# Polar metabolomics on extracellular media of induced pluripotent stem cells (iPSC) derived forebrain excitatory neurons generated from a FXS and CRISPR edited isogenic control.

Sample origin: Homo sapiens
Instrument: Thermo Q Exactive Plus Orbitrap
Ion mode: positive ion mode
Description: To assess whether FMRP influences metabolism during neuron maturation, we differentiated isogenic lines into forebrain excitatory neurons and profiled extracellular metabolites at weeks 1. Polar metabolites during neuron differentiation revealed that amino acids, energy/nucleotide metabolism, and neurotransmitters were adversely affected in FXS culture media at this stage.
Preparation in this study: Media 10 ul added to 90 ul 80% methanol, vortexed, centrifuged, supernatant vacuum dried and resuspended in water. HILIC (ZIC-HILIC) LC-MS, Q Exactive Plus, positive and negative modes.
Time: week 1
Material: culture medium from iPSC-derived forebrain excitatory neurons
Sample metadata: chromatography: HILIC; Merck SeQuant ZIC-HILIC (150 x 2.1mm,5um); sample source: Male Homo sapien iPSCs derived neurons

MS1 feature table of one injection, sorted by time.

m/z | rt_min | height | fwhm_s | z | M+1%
140.002 | 9.61 | 4.6e4 | 38 | - | -
261.121 | 9.61 | 4.2e4 | 20 | - | -
178.035 | 9.61 | 4.0e4 | 38 | - | -
166.123 | 9.61 | 3.2e4 | 41 | - | -
184.097 | 9.61 | 2.8e4 | 12 | - | -
188.092 | 9.61 | 2.7e4 | 10 | - | -
111.075 | 9.64 | 5.2e5 | 45 | - | -
93.045 | 9.64 | 3.4e5 | 28 | - | -
291.155 | 9.64 | 2.6e5 | 14 | 1 | 15
198.087 | 9.64 | 8.4e4 | 28 | - | -
165.051 | 9.64 | 7.6e4 | 35 | - | -
91.095 | 9.64 | 4.8e4 | 83 | - | -
466.994 | 9.64 | 4.5e4 | 25 | - | -
115.050 | 9.64 | 4.0e4 | 57 | - | -
179.030 | 9.64 | 3.9e4 | 28 | - | -
192.102 | 9.64 | 3.8e4 | 71 | - | -
173.129 | 9.64 | 3.8e4 | 67 | - | -
170.065 | 9.64 | 3.7e4 | 32 | - | -
859.077 | 9.64 | 3.5e4 | 16 | - | -
865.090 | 9.64 | 3.5e4 | 9 | - | -
140.986 | 9.64 | 3.4e4 | 19 | - | -
456.042 | 9.64 | 3.4e4 | 23 | - | -
215.094 | 9.64 | 2.8e4 | 45 | - | -
649.068 | 9.66 | 1.3e5 | 26 | 1 | 37
166.097 | 9.66 | 1.2e5 | 32 | - | -
232.997 | 9.66 | 5.3e4 | 22 | - | -
671.062 | 9.66 | 5.2e4 | 28 | - | -
221.003 | 9.66 | 4.9e4 | 29 | - | -
258.046 | 9.66 | 4.6e4 | 33 | - | -
106.053 | 9.66 | 4.1e4 | 129 | - | -
450.024 | 9.66 | 3.9e4 | 25 | - | -
208.108 | 9.66 | 3.8e4 | 23 | - | -
246.133 | 9.66 | 3.3e4 | 12 | - | -
204.087 | 9.66 | 3.2e4 | 10 | - | -
207.018 | 9.66 | 2.9e4 | 10 | - | -
208.170 | 9.66 | 2.8e4 | 35 | - | -
147.076 | 9.68 | 3.7e5 | 22 | - | -
142.026 | 9.68 | 8.4e4 | 16 | - | -
217.154 | 9.68 | 6.5e4 | 16 | - | -
232.140 | 9.68 | 5.6e4 | 20 | - | -
627.086 | 9.68 | 4.8e4 | 20 | - | -
273.144 | 9.68 | 4.7e4 | 13 | - | -
156.014 | 9.68 | 4.2e4 | 29 | - | -
659.029 | 9.68 | 4.1e4 | 9 | - | -
209.128 | 9.68 | 3.9e4 | 61 | - | -
220.097 | 9.68 | 3.7e4 | 12 | - | -
406.039 | 9.68 | 3.7e4 | 16 | - | -
101.060 | 9.68 | 3.6e4 | 33 | - | -
294.118 | 9.68 | 3.6e4 | 19 | - | -
164.008 | 9.68 | 3.4e4 | 10 | - | -
225.123 | 9.68 | 2.9e4 | 28 | - | -
131.053 | 9.68 | 2.8e4 | 10 | - | -
427.039 | 9.71 | 4.7e5 | 22 | - | -
411.062 | 9.71 | 3.9e5 | 22 | 1 | 28
332.108 | 9.71 | 2.0e5 | 16 | 1 | 14
111.069 | 9.71 | 1.1e5 | 32 | - | -
319.133 | 9.71 | 5.6e4 | 26 | - | -
113.035 | 9.71 | 3.7e4 | 41 | - | -
190.071 | 9.71 | 3.0e4 | 17 | - | -
433.044 | 9.73 | 3.3e5 | 23 | 1 | 25
295.150 | 9.73 | 1.8e5 | 13 | - | -
351.041 | 9.73 | 9.6e4 | 22 | - | -
217.032 | 9.73 | 9.3e4 | 16 | - | -
198.025 | 9.73 | 8.9e4 | 33 | - | -
110.076 | 9.73 | 6.5e4 | 25 | - | -
156.096 | 9.73 | 5.9e4 | 13 | - | -
162.076 | 9.73 | 4.1e4 | 22 | - | -
160.116 | 9.73 | 2.7e4 | 6 | - | -
173.092 | 9.73 | 2.7e4 | 10 | - | -
449.021 | 9.76 | 2.4e5 | 26 | - | -
455.038 | 9.76 | 2.0e5 | 29 | - | -
148.087 | 9.76 | 1.0e5 | 30 | - | -
527.158 | 9.76 | 8.5e4 | 19 | - | -
110.068 | 9.76 | 6.8e4 | 22 | - | -
139.050 | 9.76 | 6.4e4 | 51 | - | -
155.045 | 9.76 | 5.6e4 | 28 | - | -
97.029 | 9.76 | 4.2e4 | 26 | - | -
170.117 | 9.76 | 4.1e4 | 51 | - | -
185.990 | 9.76 | 3.4e4 | 10 | - | -
227.102 | 9.76 | 3.1e4 | 10 | - | -
118.123 | 9.76 | 2.7e4 | 15 | - | -
162.091 | 9.76 | 2.5e4 | 10 | - | -
171.138 | 9.76 | 2.3e4 | 22 | - | -
97.040 | 9.78 | 1.1e5 | 157 | - | -
665.046 | 9.78 | 9.3e4 | 28 | - | -
428.043 | 9.78 | 5.9e4 | 22 | - | -
217.019 | 9.78 | 4.4e4 | 30 | - | -
162.103 | 9.78 | 3.8e4 | 35 | - | -
169.072 | 9.78 | 3.5e4 | 16 | - | -
150.066 | 9.78 | 3.1e4 | 15 | - | -
236.164 | 9.78 | 3.1e4 | 41 | - | -
230.102 | 9.78 | 3.0e4 | 15 | - | -
430.016 | 9.78 | 2.9e4 | 12 | - | -
190.097 | 9.80 | 2.5e5 | 26 | - | -
218.125 | 9.80 | 1.2e5 | 15 | - | -
122.060 | 9.80 | 6.6e4 | 26 | - | -
206.093 | 9.80 | 6.3e4 | 25 | - | -
254.988 | 9.80 | 5.9e4 | 32 | - | -
188.082 | 9.80 | 5.5e4 | 28 | - | -
112.040 | 9.80 | 4.9e4 | 38 | - | -
189.113 | 9.80 | 3.9e4 | 7 | - | -
169.142 | 9.80 | 3.6e4 | 44 | - | -
137.107 | 9.80 | 3.5e4 | 22 | - | -
121.069 | 9.80 | 3.4e4 | 22 | - | -
105.070 | 9.80 | 3.1e4 | 15 | - | -
124.024 | 9.80 | 2.9e4 | 9 | - | -
176.082 | 9.80 | 2.8e4 | 17 | - | -
118.074 | 9.80 | 2.7e4 | 17 | - | -
232.118 | 9.80 | 2.4e4 | 32 | - | -
282.082 | 9.83 | 2.1e5 | 12 | - | -
150.091 | 9.83 | 5.8e4 | 49 | - | -
190.119 | 9.83 | 5.3e4 | 16 | - | -
212.084 | 9.83 | 5.0e4 | 47 | - | -
192.077 | 9.83 | 4.6e4 | 30 | - | -
413.059 | 9.83 | 4.5e4 | 28 | - | -
133.097 | 9.83 | 3.6e4 | 19 | - | -
304.064 | 9.83 | 3.4e4 | 13 | - | -
264.071 | 9.85 | 4.8e4 | 13 | - | -
167.081 | 9.85 | 3.9e4 | 32 | - | -
103.055 | 9.85 | 3.4e4 | 15 | - | -
252.071 | 9.85 | 3.4e4 | 9 | - | -
118.099 | 9.85 | 3.0e4 | 12 | - | -
184.046 | 9.85 | 2.7e4 | 20 | - | -
274.023 | 9.88 | 8.2e4 | 30 | - | -
165.102 | 9.88 | 4.9e4 | 76 | - | -
279.093 | 9.88 | 4.3e4 | 20 | - | -
146.060 | 9.88 | 2.7e4 | 10 | - | -
104.037 | 9.88 | 2.7e4 | 9 | - | -
159.100 | 9.88 | 2.6e4 | 20 | - | -
105.104 | 9.90 | 7.3e4 | 6 | - | -
154.050 | 9.90 | 4.5e4 | 62 | - | -
179.118 | 9.90 | 3.2e4 | 10 | - | -
149.107 | 9.90 | 3.2e4 | 13 | - | -
185.092 | 9.90 | 2.3e4 | 7 | - | -
276.961 | 9.93 | 2.7e4 | 9 | - | -
235.984 | 9.93 | 2.5e4 | 9 | - | -
244.066 | 9.95 | 4.3e4 | 7 | - | -
279.101 | 9.95 | 3.2e4 | 29 | - | -
238.180 | 9.95 | 2.6e4 | 9 | - | -
178.059 | 9.97 | 3.9e5 | 19 | - | -
445.165 | 9.97 | 6.7e4 | 26 | - | -
358.972 | 9.97 | 4.7e4 | 7 | - | -
263.146 | 9.97 | 3.3e4 | 17 | - | -
165.071 | 9.97 | 2.4e4 | 10 | - | -
146.137 | 9.97 | 2.3e4 | 12 | - | -
100.112 | 10.00 | 3.1e5 | 55 | - | -
200.041 | 10.00 | 7.9e4 | 41 | - | -
180.138 | 10.00 | 4.4e4 | 109 | - | -
152.107 | 10.00 | 3.3e4 | 12 | - | -
104.103 | 10.02 | 5.2e5 | 17 | - | -
104.096 | 10.02 | 1.9e5 | 12 | - | -
104.117 | 10.02 | 1.7e5 | 6 | - | -
118.082 | 10.02 | 7.7e4 | 39 | - | -
182.023 | 10.02 | 3.4e4 | 26 | - | -
167.013 | 10.02 | 3.3e4 | 35 | - | -
104.072 | 10.05 | 3.0e5 | 9 | - | -
144.928 | 10.05 | 5.9e4 | 22 | - | -
218.039 | 10.05 | 3.4e4 | 14 | - | -
175.090 | 10.05 | 3.2e4 | 32 | - | -
188.129 | 10.05 | 2.4e4 | 6 | - | -
149.060 | 10.07 | 4.0e4 | 86 | - | -
128.954 | 10.09 | 4.1e5 | 57 | - | -
122.007 | 10.09 | 1.2e5 | 57 | - | -
195.974 | 10.09 | 6.3e4 | 55 | - | -
186.912 | 10.09 | 5.4e4 | 9 | - | -
202.922 | 10.12 | 9.4e4 | 52 | - | -
96.958 | 10.12 | 7.8e4 | 54 | - | -
136.950 | 10.12 | 6.9e4 | 12 | - | -
220.925 | 10.12 | 6.5e4 | 57 | - | -
220.920 | 10.12 | 3.9e4 | 12 | - | -
105.104 | 10.14 | 5.1e5 | 13 | - | -
267.118 | 10.14 | 5.1e4 | 7 | - | -
71.069 | 10.14 | 3.6e4 | 48 | - | -
212.033 | 10.14 | 3.5e4 | 16 | - | -
146.165 | 10.17 | 4.8e4 | 68 | - | -
140.021 | 10.17 | 4.3e4 | 16 | - | -
163.075 | 10.17 | 4.1e4 | 212 | - | -
261.088 | 10.17 | 3.6e4 | 13 | - | -
221.017 | 10.17 | 2.7e4 | 25 | - | -
104.098 | 10.19 | 3.3e5 | 6 | - | -
104.116 | 10.19 | 2.6e5 | 7 | - | -
158.096 | 10.19 | 1.8e5 | 6 | - | -
104.120 | 10.19 | 1.3e5 | 9 | - | -
138.055 | 10.19 | 4.6e4 | 90 | - | -
219.073 | 10.19 | 4.0e4 | 16 | - | -
131.082 | 10.19 | 3.4e4 | 13 | - | -
150.027 | 10.19 | 3.3e4 | 7 | - | -
295.150 | 10.22 | 8.6e4 | 17 | - | -
120.972 | 10.22 | 7.2e4 | 55 | - | -
104.093 | 10.22 | 6.2e4 | 12 | - | -
104.127 | 10.22 | 5.5e4 | 10 | - | -
205.118 | 10.22 | 5.4e4 | 14 | - | -
187.108 | 10.22 | 2.9e4 | 13 | - | -
309.165 | 10.24 | 4.1e5 | 13 | 1 | 13
265.139 | 10.24 | 4.1e5 | 16 | 1 | 10
221.186 | 10.24 | 1.6e5 | 26 | - | -
104.101 | 10.24 | 1.4e5 | 19 | - | -
291.155 | 10.24 | 1.4e5 | 13 | - | -
182.085 | 10.24 | 1.3e5 | 10 | - | -
104.122 | 10.24 | 6.7e4 | 19 | - | -
